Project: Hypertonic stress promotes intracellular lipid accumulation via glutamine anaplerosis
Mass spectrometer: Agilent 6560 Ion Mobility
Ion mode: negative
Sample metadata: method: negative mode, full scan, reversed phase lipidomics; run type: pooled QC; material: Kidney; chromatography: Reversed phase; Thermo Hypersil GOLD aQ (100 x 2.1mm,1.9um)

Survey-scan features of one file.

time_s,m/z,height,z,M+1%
836,564.5359,1.7e4,1,56
836,1493.0929,1.6e4,-,-
836,1255.0708,1.2e4,-,-
836,1610.1904,8.7e3,1,103
836,1281.0845,7.8e3,-,-
837,1432.0967,2.3e4,1,77
837,1540.1520,2.0e4,-,-
837,705.6708,2.0e4,1,44
837,1406.0870,1.9e4,1,84
837,901.6150,1.4e4,1,54
837,662.5729,1.4e4,1,65
837,1458.1105,1.2e4,-,-
838,759.5632,9.6e3,-,-
839,854.6238,2.2e4,1,63
839,925.5965,8.0e3,-,-
840,313.0781,1.2e4,-,-
840,1612.2097,8.0e3,1,86
841,1586.1987,1.7e4,1,88
841,1422.1193,1.6e4,1,85
841,1628.2087,1.2e4,1,84
841,1500.5393,9.5e3,2,142
842,1576.1827,2.3e4,-,-
842,1487.5324,1.2e4,2,140
842,1342.1178,8.3e3,1,106
842,1475.0319,7.9e3,-,-
843,1550.1687,1.7e4,1,87
843,1605.1885,1.5e4,1,56
843,1579.1736,1.0e4,-,-
845,1481.1513,1.7e4,1,103
845,731.6297,1.1e4,-,-
845,722.6722,9.4e3,-,-
848,1461.1294,2.1e4,1,112
848,735.6838,1.6e4,1,57
849,813.6057,2.3e4,-,-
849,1487.1483,1.7e4,1,140
849,1556.1520,7.7e3,1,100
850,1296.0801,1.2e4,1,108
850,1504.1516,9.6e3,1,91
850,1530.1484,9.4e3,1,76
852,647.6329,1.8e4,1,37
853,1588.2169,1.3e4,1,92
853,1600.1490,1.0e4,1,110
854,1503.1565,8.9e3,-,-
855,1628.2127,9.5e3,-,-
856,1570.1936,8.5e3,-,-
858,1688.1982,2.1e4,1,106
860,578.5518,1.7e4,-,-
861,968.5814,8.5e3,-,-
862,1452.8908,2.2e4,1,80
863,1529.1713,8.0e3,1,100
864,838.5626,1.3e4,1,58
864,649.6437,1.3e4,-,-
864,1575.2221,7.7e3,-,-
865,871.6186,2.2e4,-,-
865,923.6463,1.7e4,1,55
865,1672.2383,1.2e4,1,104
865,839.6196,8.5e3,-,-
865,851.6007,7.9e3,-,-
866,493.4981,1.0e4,-,-
866,848.5896,8.0e3,-,-
867,897.6308,1.8e4,1,54
867,1584.1887,1.4e4,1,101
867,779.7076,8.9e3,-,-
867,1601.2382,7.8e3,-,-
868,622.5802,1.3e4,-,-
868,1656.2468,1.0e4,1,93
868,775.5805,1.0e4,-,-
869,835.7455,1.1e4,-,-
869,176.9981,1.0e4,-,-
869,952.6258,8.3e3,-,-
869,878.6161,7.7e3,-,-
870,661.6471,1.3e4,-,-
870,864.5742,1.2e4,-,-
870,726.6246,1.1e4,-,-
870,801.6086,1.1e4,-,-
870,387.0118,8.6e3,-,-
870,515.0204,8.4e3,-,-
870,821.7329,7.8e3,-,-
871,910.6248,1.6e4,1,62
871,787.5325,9.0e3,-,-
871,475.0206,8.4e3,-,-
871,585.0268,8.3e3,-,-
872,761.5169,1.5e4,-,-
872,775.7221,1.1e4,-,-
872,747.6861,9.8e3,-,-
872,305.0051,8.8e3,-,-
872,705.6718,7.9e3,-,-
873,239.0593,2.3e4,-,-
873,313.0779,2.1e4,-,-
873,165.0400,1.9e4,-,-
873,731.6907,1.8e4,1,61
873,283.0041,8.2e3,-,-
874,877.6139,1.5e4,-,-
874,447.0186,9.4e3,-,-
874,387.0166,9.1e3,-,-
874,395.0099,9.0e3,-,-
874,399.0132,8.9e3,-,-
874,805.0512,8.9e3,-,-
874,539.0244,8.4e3,-,-
874,493.0227,8.3e3,-,-
874,731.0415,7.9e3,-,-
875,507.5129,1.2e4,-,-
875,246.9999,9.1e3,-,-
875,337.0055,8.0e3,-,-
876,903.6305,2.0e4,1,56
876,703.5465,1.5e4,-,-
876,820.6107,1.4e4,1,62
876,1526.1790,9.5e3,1,89
876,565.5192,9.1e3,-,-
876,297.0009,7.9e3,-,-
876,230.9865,7.8e3,-,-
876,1501.1646,7.8e3,-,-
877,1458.1233,2.2e4,1,94
877,1544.1837,1.3e4,-,-
877,549.5243,1.1e4,-,-
877,1474.1466,1.0e4,1,86
877,691.0372,9.6e3,-,-
877,155.0714,8.4e3,-,-
878,1569.1953,9.7e3,-,-
878,775.5654,9.1e3,-,-
878,757.0454,9.0e3,-,-
878,635.0332,8.6e3,-,-
878,895.0569,7.6e3,-,-
879,1484.1378,1.9e4,1,97
879,1492.9223,1.2e4,1,98
879,274.9978,8.6e3,-,-
880,1510.1533,1.2e4,1,83
880,822.7547,8.3e3,-,-
881,1460.1347,1.7e4,1,79
881,692.6610,1.5e4,-,-
881,1545.1770,7.9e3,-,-
882,1486.1511,2.1e4,1,79
882,1534.8936,1.5e4,1,94
882,655.5624,9.7e3,-,-
882,1519.1701,9.1e3,-,-
883,592.5692,2.4e4,-,-
883,821.7524,1.4e4,-,-
883,1135.7179,1.2e4,-,-
883,1512.1653,1.2e4,1,91
883,681.5815,1.0e4,-,-
883,921.8109,8.9e3,-,-
884,1016.7245,1.7e4,1,65
884,1462.1503,1.4e4,1,79
884,618.5827,1.3e4,-,-
884,806.7356,8.0e3,-,-
885,721.6690,2.0e4,1,49
885,673.6491,1.6e4,-,-
885,893.7807,9.1e3,-,-
885,703.6595,8.7e3,-,-
885,875.7737,8.3e3,-,-
886,990.7084,2.2e4,1,58
886,1488.1655,1.5e4,1,85
886,283.0040,9.0e3,-,-
886,1136.7215,8.8e3,-,-
886,155.0711,8.7e3,-,-
887,855.0521,9.0e3,-,-
888,919.6272,1.8e4,1,54
888,875.6833,1.4e4,1,58
888,669.0355,9.8e3,-,-
888,254.9867,9.7e3,-,-
888,850.6034,9.7e3,-,-
888,409.0083,9.3e3,-,-
888,1515.1843,8.8e3,-,-
889,449.0153,1.2e4,-,-
889,297.0009,1.0e4,-,-
889,507.4778,8.7e3,-,-
889,267.0059,8.0e3,-,-
889,963.0608,7.7e3,-,-
890,693.6678,1.2e4,-,-
890,395.0117,1.1e4,-,-
890,481.0139,1.1e4,-,-
890,244.9933,1.0e4,-,-
890,224.9982,9.0e3,-,-
891,933.0588,8.4e3,-,-
891,667.5135,7.9e3,-,-
892,910.6476,2.2e4,-,-
892,369.0047,1.4e4,-,-
892,783.0471,1.1e4,-,-
892,349.0056,1.1e4,-,-
892,759.0430,1.0e4,-,-
892,285.0002,9.8e3,-,-
892,337.0071,9.4e3,-,-
892,746.5612,9.1e3,-,-
892,1161.7335,9.0e3,-,-
892,935.0585,8.7e3,-,-
892,329.1601,8.4e3,-,-
893,911.6505,2.2e4,-,-
893,693.0379,1.1e4,-,-
893,451.0148,1.1e4,-,-
893,857.0529,1.0e4,-,-
893,829.0516,9.0e3,-,-
894,337.0006,1.2e4,-,-
894,1207.8036,1.1e4,-,-
894,257.0027,1.1e4,-,-
894,833.0506,9.7e3,-,-
895,467.0160,1.1e4,-,-
895,845.0500,1.0e4,-,-
895,343.0051,1.0e4,-,-
895,909.0564,8.7e3,-,-
895,981.0626,8.5e3,-,-
